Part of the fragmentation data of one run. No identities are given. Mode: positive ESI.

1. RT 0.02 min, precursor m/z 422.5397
m/z:
149.0116 131.0010 167.0228 413.9848 393.9701 100.9913 119.0049 116.9858 148.9825 223.0455 137.0089
INTENSITY:
100 81 59 16 14 11 11 9 9 9 9

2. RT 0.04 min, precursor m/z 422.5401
m/z:
149.0133 131.0020 167.0219 112.9939 415.9630 331.9529 393.9673 373.9626 168.0298 217.9812
INTENSITY:
100 73 57 20 16 13 11 10 9 9

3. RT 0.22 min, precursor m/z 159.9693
m/z:
133.0352 103.0245 121.0349 151.0450 85.0145 105.0028 115.0247 131.0189 86.9935 123.0143 134.0355 135.0318 113.0093 149.0290 68.9838 123.0334 152.0472 106.0039 107.0002 97.0133 104.0255 67.0042
INTENSITY:
100 86 70 59 37 35 29 23 23 20 13 13 13 12 9 7 7 6 6 6 5 5

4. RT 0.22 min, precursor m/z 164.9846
m/z:
84.9602 102.9713 123.0335 105.0218 120.9824 135.0333 107.0012 133.0340 138.9913 153.0410 162.9966 151.0472 81.0449 87.0117 88.9921 115.0069
INTENSITY:
100 30 15 13 8 7 7 5 4 4 4 4 4 3 3 3

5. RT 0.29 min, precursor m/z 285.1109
m/z:
194.0717 223.0667 148.0480 195.0721 185.0665 133.0422 241.0773 163.0530 205.0564 142.0478 157.0355 139.0429 124.0375 175.0448 157.0526 161.0303 111.0291 143.0194 119.0201 126.0356 130.0434 202.0603
INTENSITY:
100 24 18 16 16 12 11 11 10 9 9 8 8 8 8 7 6 5 5 5 5 5

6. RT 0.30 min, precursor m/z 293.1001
m/z:
202.0607 129.0319 156.0372 138.0361 193.0555 171.0425 120.0263 239.0444 165.0431 141.0322 150.0366 119.0188 98.9756 221.0340 147.0322 148.0408 162.0377 184.0487 223.0666 111.0217 134.0239 163.0440
INTENSITY:
100 35 30 19 19 18 16 11 9 9 9 8 7 6 6 6 6 5 5 5 5 5

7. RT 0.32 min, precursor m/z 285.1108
m/z:
194.0718 223.0659 185.0665 202.0600 148.0478 241.0763 133.0423 157.0507 163.0537 195.0711 124.0367 157.0386 119.0178 161.0317 139.0415 142.0476 205.0570 129.0320 111.0283 154.0483 138.0376 130.0447
INTENSITY:
100 28 21 21 17 16 15 15 13 13 12 12 11 11 11 11 10 10 9 9 8 8

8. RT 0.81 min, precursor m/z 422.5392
m/z:
149.0127 321.1095 131.0017 167.0226 169.0738 98.9781 112.9892 322.1144 376.1530
INTENSITY:
100 85 84 69 27 23 20 13 13

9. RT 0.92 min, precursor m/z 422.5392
m/z:
149.0133 167.0240 131.0016 164.9838 283.0251 163.0408 129.0557 219.0894 205.0969 237.1035 140.0680
INTENSITY:
100 70 59 48 38 33 26 22 17 17 17

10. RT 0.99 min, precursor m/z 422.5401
m/z:
164.9856 131.0014 149.0121 283.0254 129.0575 167.0240 98.9771 163.0410 313.0615 413.9823
INTENSITY:
100 96 77 53 32 31 16 16 15 14

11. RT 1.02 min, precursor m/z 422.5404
m/z:
149.0129 131.0022 283.0281 167.0235 164.9878 129.0541 119.0032 187.0315
INTENSITY:
100 66 57 52 39 25 22 20

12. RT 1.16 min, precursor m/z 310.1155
m/z:
136.0628 149.0125 131.0018 167.0237 239.0440 165.0427 98.9753 147.0394 193.0386 175.0289 221.0340 177.0074 145.0735 123.0437 195.0196 159.0008
INTENSITY:
100 82 51 40 20 10 10 9 9 8 8 7 6 6 5 5

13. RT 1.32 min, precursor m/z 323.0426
m/z:
164.9847 148.9892 205.0161 261.0414 146.9740 206.9951 177.0200 116.9626 134.9728 187.0055 150.9670 176.9845 161.0274 162.9879 163.0072 159.0087 174.9806 231.0357 263.0193 259.0477 203.0352 229.0154
INTENSITY:
100 34 21 16 16 16 13 12 12 8 8 7 7 6 6 6 6 6 5 5 5 5

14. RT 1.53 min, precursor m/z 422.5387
m/z:
149.0125 131.0016 277.0629 147.0429 221.0336 167.0213 203.0246 239.0407 393.9661 98.9764 165.0574 112.9904 116.9875 249.0272 331.9544 246.9236 289.9474
INTENSITY:
100 89 57 46 44 41 27 20 17 16 16 15 14 13 12 12 12

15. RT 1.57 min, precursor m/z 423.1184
m/z:
221.0336 277.0597 203.0230 239.0439 185.0126 249.0284 278.0643 331.0706 149.0126 222.0360 193.0034 131.0013 349.0786 167.0229 204.0258 295.0708 267.0393 174.9906 156.9821 223.0372 240.0485 186.0153
INTENSITY:
100 67 46 22 14 8 7 7 5 5 4 4 3 3 3 3 3 3 3 2 2 2

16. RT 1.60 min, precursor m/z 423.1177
m/z:
221.0333 277.0596 203.0230 239.0439 185.0123 249.0285 222.0363 331.0701 278.0617 149.0126 193.0024 131.0020 167.0231 204.0267 267.0380 349.0803 174.9925 295.0696 156.9807 223.0356 177.0453 231.0154
INTENSITY:
100 76 48 18 17 8 7 7 7 6 5 4 4 4 4 3 3 3 3 2 2 2

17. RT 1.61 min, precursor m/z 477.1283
m/z:
221.0335 203.0228 331.0705 239.0439 349.0804 185.0124 222.0370 332.0742 193.0012 204.0265 303.0394 174.9928 350.0846 156.9823 223.0350 333.0681 244.0498 177.0441 240.0475 186.0149 205.0204 249.0648
INTENSITY:
100 52 38 21 19 17 8 5 4 4 4 4 3 2 2 2 1 1 1 1 1 1

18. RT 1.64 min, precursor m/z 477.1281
m/z:
221.0334 203.0232 331.0706 239.0438 349.0808 185.0123 222.0366 193.0024 204.0265 332.0745 174.9923 303.0390 350.0808 156.9788 177.0438 223.0402 205.0206 240.0473 244.0488 186.0168
INTENSITY:
100 53 36 21 19 17 7 5 5 4 3 2 2 2 2 2 2 2 1 1

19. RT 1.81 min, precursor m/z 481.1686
m/z:
481.1662 437.1797 438.1823 309.1002 275.1231 277.0594 203.0530
INTENSITY:
100 74 21 6 5 4 4

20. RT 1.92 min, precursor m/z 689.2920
m/z:
231.1135 158.0961 214.0853 232.1155 188.0708 497.1374 159.0991 215.0893 249.0737 453.1450 141.0526 144.0794 227.0781 233.1145 513.1012 481.1719 295.0620 157.0858 130.0662 365.0571 132.0793 189.0738
INTENSITY:
100 42 26 13 9 8 6 5 3 2 2 2 2 2 2 2 1 1 1 1 1 1

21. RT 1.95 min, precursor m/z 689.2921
m/z:
231.1135 214.0867 158.0963 188.0707 232.1186 497.1360 622.0330 159.1002 215.0887 365.0580 130.0659 187.1256
INTENSITY:
100 33 32 13 10 8 6 5 5 4 3 3

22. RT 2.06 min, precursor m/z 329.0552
m/z:
163.0401 252.9795 273.0284 135.0454 234.9722 145.0291 164.9857 255.0156 131.0025 167.0226 154.0860 164.0426 149.0093 237.0049 147.0467 163.0101 253.9861 136.0499 156.0385 227.0006 327.1511
INTENSITY:
100 33 21 18 12 11 11 8 8 8 7 6 6 5 5 5 4 4 4 3 3

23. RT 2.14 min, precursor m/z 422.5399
m/z:
163.0384 131.0012 167.0235 149.0116 165.0551 249.0285 221.0329 231.0185 323.0623 223.0485 277.0603 239.0412 185.0132 164.0427 317.1032 411.0653 135.0450 305.0471 147.0450 291.0417 237.0273 273.0288
INTENSITY:
100 20 19 17 14 13 10 10 9 8 7 7 7 7 7 6 6 6 6 5 5 5

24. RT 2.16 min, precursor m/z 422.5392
m/z:
163.0403 149.0113 131.0022 165.0565 221.0343 167.0230 277.0579 317.1002 164.0434 203.0194 98.9764 323.0691 239.0414 117.0337 210.0643 140.0677 250.0508 267.0391 150.0169 168.0266 202.9828 256.0671
INTENSITY:
100 60 59 34 33 30 24 23 20 18 17 16 13 13 13 13 11 11 11 11 10 10

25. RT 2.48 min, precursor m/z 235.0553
m/z:
147.0444 119.0492 131.0008 149.0136 91.0553 143.0016 167.0230 124.9923 164.9854 161.0132 148.0471 170.9950 207.0184 116.9653 100.9909 98.9762 147.1159 119.0037
INTENSITY:
100 62 36 35 23 20 20 14 13 13 8 8 6 6 6 5 5 5

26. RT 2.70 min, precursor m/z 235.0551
m/z:
147.0441 119.0492 149.0126 131.0015 91.0541 161.0132 143.0015 167.0224 148.0465 124.9893 179.0216 172.0763 129.0715 120.0532 112.9908 98.9745 189.0057 128.0620 164.9837 217.0423 144.0794 82.9815
INTENSITY:
100 49 32 31 31 16 16 14 9 9 7 6 5 5 5 5 4 4 4 3 3 3

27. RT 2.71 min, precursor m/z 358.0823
m/z:
147.0445 119.0494 257.0329 148.0465 177.0547 239.0224 145.0287 91.0546 161.0100 179.0226 249.0278 231.0158 170.9987 117.0331 149.0611 152.9839 124.9927 143.0012 215.0573 127.0432 285.0426 189.0054
INTENSITY:
100 19 18 12 12 9 6 5 4 4 4 4 3 3 3 3 3 3 3 2 2 2

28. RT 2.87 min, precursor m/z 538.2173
m/z:
361.0935 493.1396 163.0416 207.1385 177.0543 239.0916 248.0921 335.0965 447.1728 228.0651 309.0582 494.1349 177.0045 149.1302
INTENSITY:
100 53 47 45 40 36 33 30 29 28 25 24 23 22

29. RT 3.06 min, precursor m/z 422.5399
m/z:
131.0003 149.0135 167.0209 202.1105 291.0866 123.1186 150.0641 207.0731
INTENSITY:
100 91 53 52 31 21 20 19

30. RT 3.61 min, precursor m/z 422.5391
m/z:
149.0127 131.0019 167.0220 331.0510 393.9716 349.0599 277.0638 221.0322 202.1086 185.0127 273.0360 415.9747 203.1093
INTENSITY:
100 65 44 22 18 17 15 14 12 12 11 11 10

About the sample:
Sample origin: Malus domestica
Mass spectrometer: maXis
Strain: Ribston Pippin
Material: apple cider
Accession: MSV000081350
